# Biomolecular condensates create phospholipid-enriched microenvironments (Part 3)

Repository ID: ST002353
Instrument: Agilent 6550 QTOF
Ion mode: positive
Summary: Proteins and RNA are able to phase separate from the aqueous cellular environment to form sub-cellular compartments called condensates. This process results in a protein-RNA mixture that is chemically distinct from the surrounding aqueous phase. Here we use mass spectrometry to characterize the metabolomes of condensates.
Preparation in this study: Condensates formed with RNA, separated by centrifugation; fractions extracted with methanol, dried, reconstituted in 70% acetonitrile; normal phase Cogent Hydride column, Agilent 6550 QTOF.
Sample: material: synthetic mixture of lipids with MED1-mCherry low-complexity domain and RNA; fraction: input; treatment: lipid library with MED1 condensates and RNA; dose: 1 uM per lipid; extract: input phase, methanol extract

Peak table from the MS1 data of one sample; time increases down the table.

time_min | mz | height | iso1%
21.64 | 171.135 | 9.2e3 | -
21.71 | 367.172 | 1.9e4 | -
21.71 | 379.182 | 1.5e4 | -
21.71 | 265.252 | 1.1e4 | -
21.88 | 327.205 | 1.2e4 | -
22.07 | 461.358 | 1.4e4 | -
22.07 | 327.205 | 1.1e4 | -
22.09 | 267.158 | 1.1e4 | -
22.12 | 215.127 | 1.1e4 | -
22.42 | 327.205 | 1.2e4 | -
22.44 | 249.221 | 1.1e4 | -
22.55 | 327.213 | 1.2e4 | -
22.62 | 299.162 | 1.1e4 | -
22.65 | 306.129 | 2.5e4 | -
22.65 | 427.280 | 1.3e4 | -
22.77 | 327.214 | 1.2e4 | -
22.89 | 353.239 | 3.0e4 | -
22.89 | 518.900 | 1.1e4 | -
22.90 | 367.222 | 2.6e4 | -
22.90 | 399.248 | 2.4e4 | -
22.93 | 327.998 | 2.7e4 | -
22.93 | 367.256 | 1.3e4 | -
23.02 | 312.986 | 2.4e4 | -
23.02 | 332.954 | 1.3e4 | -
23.03 | 381.238 | 1.4e4 | -
23.07 | 257.174 | 2.0e4 | -
23.07 | 209.153 | 1.8e4 | -
23.08 | 357.989 | 1.7e4 | -
23.12 | 163.037 | 1.1e4 | -
23.15 | 279.192 | 2.1e4 | -
23.15 | 267.158 | 1.3e4 | -
23.18 | 327.203 | 1.3e4 | -
23.18 | 315.981 | 1.3e4 | -
23.20 | 239.163 | 2.1e4 | -
23.20 | 513.945 | 1.4e4 | -
23.25 | 236.005 | 1.5e4 | -
23.27 | 253.142 | 3.0e4 | -
23.27 | 328.212 | 1.4e4 | -
23.30 | 314.983 | 1.8e4 | -
23.32 | 164.126 | 3.7e4 | -
23.41 | 328.211 | 1.4e4 | -
23.46 | 247.128 | 1.4e4 | -
23.51 | 177.086 | 2.0e4 | -
23.51 | 255.122 | 1.9e4 | -
23.53 | 513.944 | 1.3e4 | -
23.61 | 347.181 | 1.4e4 | -
23.63 | 323.134 | 3.1e4 | -
23.63 | 155.069 | 1.5e4 | -
23.65 | 138.089 | 1.3e4 | -
23.66 | 252.240 | 2.8e4 | -
23.70 | 267.156 | 1.3e4 | -
23.75 | 236.171 | 2.2e4 | -
23.78 | 328.211 | 1.3e4 | -
23.88 | 279.193 | 2.0e4 | -
23.88 | 263.236 | 1.6e4 | -
24.01 | 224.125 | 2.5e4 | -
24.08 | 252.237 | 3.0e4 | -
24.08 | 279.190 | 1.8e4 | -
24.09 | 267.157 | 1.3e4 | -
24.14 | 327.209 | 1.4e4 | -
24.18 | 177.085 | 2.0e4 | -
24.23 | 155.067 | 1.5e4 | -
24.23 | 327.204 | 1.3e4 | -
24.31 | 138.090 | 1.5e4 | -
24.36 | 224.208 | 2.6e4 | -
24.42 | 239.159 | 2.1e4 | -
24.49 | 236.171 | 2.3e4 | -
24.59 | 163.037 | 1.4e4 | -
24.59 | 236.095 | 1.3e4 | -
24.74 | 313.193 | 1.1e4 | -
24.80 | 352.154 | 1.3e4 | -
24.82 | 367.171 | 1.2e4 | -
24.85 | 227.160 | 1.0e4 | -
24.92 | 327.208 | 1.5e4 | -
24.94 | 239.126 | 1.1e4 | -
24.95 | 313.196 | 1.1e4 | -
25.00 | 259.200 | 1.0e4 | -
25.23 | 285.169 | 1.2e4 | -
25.23 | 289.247 | 7.7e3 | -
25.25 | 328.110 | 6.4e3 | -
25.27 | 354.242 | 5.8e3 | -
25.27 | 236.004 | 5.5e3 | -
25.30 | 214.088 | 1.1e4 | -
25.32 | 267.122 | 1.8e4 | -
25.32 | 255.122 | 1.7e4 | -
25.33 | 427.279 | 1.3e4 | -
25.33 | 249.144 | 6.6e3 | -
25.35 | 313.195 | 1.2e4 | -
25.35 | 247.203 | 6.7e3 | -
25.35 | 253.244 | 5.2e3 | -
25.37 | 291.264 | 1.3e4 | -
25.37 | 345.114 | 6.9e3 | -
25.37 | 280.195 | 4.3e3 | -
25.38 | 327.208 | 1.6e4 | -
25.38 | 183.100 | 9.1e3 | -
25.38 | 193.121 | 7.1e3 | -
25.40 | 265.251 | 2.0e4 | -
25.40 | 137.058 | 1.4e4 | -
25.40 | 255.230 | 1.3e4 | -
25.40 | 223.123 | 8.5e3 | -
25.40 | 291.155 | 5.4e3 | -
25.40 | 271.202 | 5.0e3 | -
25.40 | 133.048 | 4.9e3 | -
25.40 | 241.143 | 4.6e3 | -
25.42 | 270.141 | 4.3e3 | -
25.42 | 197.116 | 3.9e3 | -
25.43 | 204.111 | 2.0e4 | -
25.43 | 255.157 | 1.1e4 | -
25.43 | 334.169 | 8.2e3 | -
25.43 | 340.212 | 7.8e3 | -
25.43 | 177.125 | 5.0e3 | -
25.45 | 280.161 | 9.6e3 | -
25.45 | 301.141 | 7.9e3 | -
25.45 | 358.222 | 7.5e3 | -
25.45 | 211.095 | 5.4e3 | -
25.45 | 241.178 | 5.2e3 | -
25.45 | 257.074 | 4.4e3 | -
25.47 | 162.098 | 2.0e4 | -
25.47 | 249.183 | 1.9e4 | -
25.47 | 301.139 | 8.0e3 | -
25.47 | 258.174 | 7.1e3 | -
25.47 | 265.212 | 7.1e3 | -
25.47 | 316.162 | 6.5e3 | -
25.47 | 297.224 | 6.4e3 | -
25.47 | 275.163 | 6.2e3 | -
25.47 | 229.154 | 4.6e3 | -
25.48 | 247.225 | 8.0e3 | -
25.48 | 64.014 | 7.6e3 | -
25.48 | 233.152 | 4.6e3 | -
25.48 | 298.203 | 4.3e3 | -
25.50 | 267.193 | 8.9e3 | -
25.50 | 155.030 | 8.2e3 | -
25.50 | 317.170 | 6.5e3 | -
25.50 | 342.195 | 5.0e3 | -
25.50 | 109.064 | 4.9e3 | -
25.50 | 295.260 | 4.6e3 | -
25.50 | 266.254 | 4.0e3 | -
25.50 | 166.056 | 3.5e3 | -
25.50 | 105.032 | 3.4e3 | -
25.52 | 239.160 | 2.5e4 | -
25.52 | 209.152 | 2.1e4 | -
25.52 | 273.218 | 1.6e4 | 26
25.52 | 259.201 | 1.4e4 | -
25.52 | 227.127 | 7.2e3 | -
25.52 | 239.232 | 5.2e3 | -
25.52 | 223.095 | 4.7e3 | -
25.52 | 232.153 | 4.1e3 | -
25.52 | 263.162 | 3.6e3 | -
25.53 | 291.194 | 3.1e4 | 25
25.53 | 149.058 | 1.9e4 | -
25.53 | 328.211 | 1.7e4 | -
25.53 | 331.186 | 1.5e4 | -
25.53 | 205.084 | 1.4e4 | -
25.53 | 341.196 | 1.3e4 | -
25.53 | 245.186 | 1.1e4 | -
25.53 | 291.227 | 7.9e3 | -
25.53 | 279.228 | 6.5e3 | -
25.53 | 247.166 | 5.7e3 | -
25.53 | 313.245 | 5.2e3 | -
25.53 | 199.132 | 3.9e3 | -
25.53 | 258.241 | 3.9e3 | -
25.53 | 169.120 | 3.8e3 | -
25.53 | 421.333 | 3.4e3 | -
25.53 | 306.267 | 3.2e3 | -
25.53 | 256.159 | 3.0e3 | -
25.55 | 209.078 | 1.6e4 | -
25.55 | 163.073 | 1.3e4 | -
25.55 | 287.234 | 8.6e3 | -
25.55 | 268.226 | 7.2e3 | -
25.55 | 213.111 | 6.8e3 | -
25.55 | 81.030 | 5.5e3 | -
25.55 | 278.261 | 5.4e3 | -
25.55 | 301.174 | 5.0e3 | -
25.55 | 280.255 | 4.9e3 | -
25.55 | 207.100 | 4.2e3 | -
25.55 | 270.248 | 3.3e3 | -
25.55 | 301.249 | 3.3e3 | -
25.55 | 143.077 | 2.6e3 | -
25.57 | 104.990 | 8.0e3 | -
25.57 | 233.187 | 5.8e3 | -
25.57 | 253.242 | 5.6e3 | -
25.57 | 210.120 | 4.7e3 | -
25.57 | 215.093 | 4.2e3 | -
25.57 | 115.077 | 4.1e3 | -
25.57 | 305.272 | 3.7e3 | -
25.57 | 313.271 | 3.6e3 | -
25.57 | 159.074 | 2.8e3 | -
25.57 | 323.259 | 2.8e3 | -
25.58 | 337.060 | 1.5e4 | -
25.58 | 351.077 | 1.4e4 | -
25.58 | 281.247 | 6.7e3 | -
25.58 | 349.303 | 5.0e3 | -
25.58 | 271.224 | 4.2e3 | -
25.58 | 415.244 | 4.1e3 | -
25.58 | 243.193 | 4.0e3 | -
25.58 | 231.131 | 2.8e3 | -
25.58 | 121.100 | 2.7e3 | -
25.60 | 157.085 | 4.4e3 | -
25.60 | 716.492 | 3.5e3 | -
25.60 | 373.059 | 3.4e3 | -
